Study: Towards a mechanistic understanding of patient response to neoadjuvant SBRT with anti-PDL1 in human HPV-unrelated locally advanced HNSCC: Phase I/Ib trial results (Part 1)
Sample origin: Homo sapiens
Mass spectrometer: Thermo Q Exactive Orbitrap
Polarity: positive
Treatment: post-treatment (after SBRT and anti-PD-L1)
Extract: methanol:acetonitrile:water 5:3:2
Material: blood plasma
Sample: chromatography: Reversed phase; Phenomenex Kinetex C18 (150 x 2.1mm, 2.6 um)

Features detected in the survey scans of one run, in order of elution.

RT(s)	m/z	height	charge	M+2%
44	445.120	1.9e5	1	20
44	165.031	1.6e5	-	-
44	373.160	1.4e5	-	-
44	181.071	1.3e5	-	-
44	122.060	6.7e4	-	-
44	195.968	6.3e4	-	-
44	391.284	4.2e4	-	-
44	168.961	4.2e4	-	-
44	130.123	4.0e4	-	-
44	97.040	3.8e4	-	-
44	122.072	3.3e4	-	-
44	297.242	3.1e4	-	-
44	198.992	3.1e4	-	-
45	315.080	2.4e5	-	-
45	381.986	7.9e4	-	-
45	125.082	6.9e4	-	-
45	539.146	2.7e4	-	-
45	429.089	2.7e4	-	-
46	181.122	4.0e4	-	-
46	200.972	3.8e4	-	-
46	314.969	3.5e4	-	-
46	269.247	2.9e4	-	-
46	187.133	2.7e4	-	-
46	114.987	4.6e4	-	-
46	116.985	4.1e4	-	-
46	214.003	4.0e4	-	-
46	211.169	3.0e4	-	-
46	90.092	1.4e5	-	-
46	112.076	8.3e4	-	-
46	100.040	8.2e4	-	-
46	128.951	6.6e4	-	-
47	174.953	3.9e4	-	-
47	172.977	1.1e5	-	-
47	519.138	9.5e4	-	-
47	117.103	9.0e4	-	-
47	379.899	7.9e4	-	-
47	169.977	3.5e4	-	-
47	82.538	3.1e4	-	-
47	263.912	2.8e4	-	-
47	107.086	2.6e4	-	-
47	322.949	2.9e5	-	-
47	299.933	1.2e5	-	-
47	335.977	1.2e5	-	-
47	272.007	1.1e5	-	-
47	298.949	9.9e4	-	-
47	324.946	9.7e4	-	-
47	332.977	9.6e4	-	-
47	129.046	9.0e4	-	-
47	240.987	8.9e4	-	-
47	232.954	8.3e4	-	-
47	325.871	6.6e4	-	-
47	233.982	6.2e4	-	-
47	434.169	6.1e4	-	-
47	279.927	5.1e4	-	-
47	281.008	4.9e4	-	-
47	264.180	4.8e4	-	-
47	137.987	4.7e4	-	-
47	332.206	4.5e4	-	-
47	321.998	4.2e4	-	-
47	509.189	4.1e4	-	-
47	324.217	3.9e4	-	-
47	101.035	3.5e4	-	-
47	209.937	2.9e4	-	-
47	114.972	2.7e4	-	-
47	360.150	2.7e4	-	-
47	179.107	2.5e4	-	-
48	291.951	3.4e5	-	-
48	219.966	2.7e5	-	-
48	429.025	2.4e5	-	-
48	327.869	9.4e4	-	-
48	276.987	7.9e4	-	-
48	69.034	4.3e4	-	-
48	235.003	4.0e4	-	-
48	261.009	3.8e4	-	-
48	73.029	3.1e4	-	-
48	201.956	1.1e5	-	-
48	490.975	9.5e4	-	-
48	495.931	8.6e4	-	-
48	72.045	6.3e4	-	-
48	204.134	3.6e4	-	-
48	112.062	3.5e4	-	-
49	435.977	3.1e5	-	-
49	517.899	1.4e5	-	-
49	535.949	1.3e5	1	-
49	519.896	1.1e5	-	-
49	391.987	6.5e4	-	-
49	647.025	6.3e4	-	-
49	145.513	5.3e4	-	-
49	137.060	5.1e4	-	-
49	153.127	5.1e4	-	-
49	520.985	4.7e4	-	-
49	214.930	4.4e4	-	-
49	89.072	4.0e4	-	-
49	128.082	4.0e4	-	-
49	151.112	3.9e4	-	-
49	149.027	3.8e4	-	-
49	125.023	3.0e5	-	-
49	189.039	1.5e5	-	-
49	415.964	1.4e5	-	-
49	119.034	1.1e5	-	-
49	103.039	1.1e5	-	-
49	459.954	8.7e4	1	-
49	192.032	8.0e4	-	-
49	161.044	7.2e4	-	-
49	218.023	6.3e4	-	-
49	169.097	6.1e4	-	-
49	651.980	5.5e4	-	-
49	157.086	5.1e4	-	-
49	85.066	4.6e4	-	-
49	155.081	4.4e4	-	-
49	192.069	3.9e4	-	-
49	138.066	3.6e4	-	-
49	128.034	3.6e4	-	-
49	135.101	3.5e4	-	-
49	623.027	2.6e4	-	-
49	208.365	1.3e5	-	-
49	88.040	9.9e4	-	-
49	213.262	9.2e4	-	-
49	291.011	7.9e4	-	-
49	224.067	7.0e4	-	-
49	173.117	5.8e4	-	-
49	280.048	5.7e4	-	-
49	139.112	5.4e4	-	-
49	192.050	4.9e4	-	-
49	325.132	4.6e4	-	-
49	130.077	4.6e4	-	-
49	839.050	4.2e4	-	-
49	200.092	3.9e4	-	-
49	110.072	3.4e4	-	-
50	403.091	3.1e5	-	-
50	195.138	5.1e4	-	-
50	85.040	4.4e4	-	-
50	111.081	4.3e4	-	-
50	137.079	4.3e4	-	-
50	611.166	4.0e4	-	-
50	185.092	3.6e4	-	-
50	269.107	3.6e4	-	-
50	125.023	3.4e5	-	-
50	171.029	2.9e5	-	-
50	131.023	2.7e5	-	-
50	207.050	1.2e5	-	-
50	213.068	1.2e5	-	-
50	115.003	9.5e4	-	-
50	101.024	8.8e4	-	-
50	113.012	7.7e4	-	-
50	84.021	5.5e4	-	-
50	194.081	4.8e4	-	-
50	171.138	4.8e4	-	-
50	167.081	4.1e4	-	-
50	197.005	4.0e4	-	-
50	149.036	3.4e4	-	-
50	159.076	3.1e4	-	-
50	538.036	6.6e4	-	-
50	131.025	4.7e4	-	-
51	234.060	3.3e5	-	-
51	385.061	1.6e5	-	-
51	165.039	7.1e4	-	-
51	253.066	5.3e4	-	-
51	256.042	3.6e5	-	-
51	594.114	1.9e5	-	-
51	616.038	1.5e5	-	-
51	404.092	8.2e4	-	-
51	600.059	7.1e4	-	-
51	281.051	6.8e4	-	-
51	594.158	5.1e4	-	-
51	153.018	5.0e4	-	-
51	137.096	4.3e4	-	-
51	154.123	3.8e4	-	-
51	613.162	3.5e4	-	-
51	124.039	3.6e5	-	-
51	152.034	3.5e5	-	-
51	235.092	3.4e5	-	-
51	786.141	3.0e5	1	13
51	114.055	1.9e5	-	-
51	216.050	1.8e5	-	-
51	232.521	1.8e5	-	-
51	631.006	1.4e5	-	-
51	441.978	1.0e5	-	-
51	807.061	1.0e5	-	-
51	436.984	9.0e4	-	-
51	160.060	8.6e4	-	-
51	205.086	7.5e4	-	-
51	127.075	6.8e4	-	-
51	469.999	5.5e4	-	-
51	331.284	5.4e4	-	-
51	141.055	5.4e4	-	-
51	170.045	5.3e4	-	-
51	482.154	5.2e4	-	-
51	127.087	5.0e4	-	-
51	140.034	4.8e4	-	-
51	133.099	3.1e4	-	-
52	188.055	3.6e5	-	-
52	180.029	3.5e5	-	-
52	324.129	2.8e5	-	-
52	404.034	2.5e5	2	-
52	99.045	1.8e5	-	-
52	198.040	1.8e5	-	-
52	189.005	1.2e5	-	-
52	629.998	1.1e5	-	-
52	442.975	9.3e4	-	-
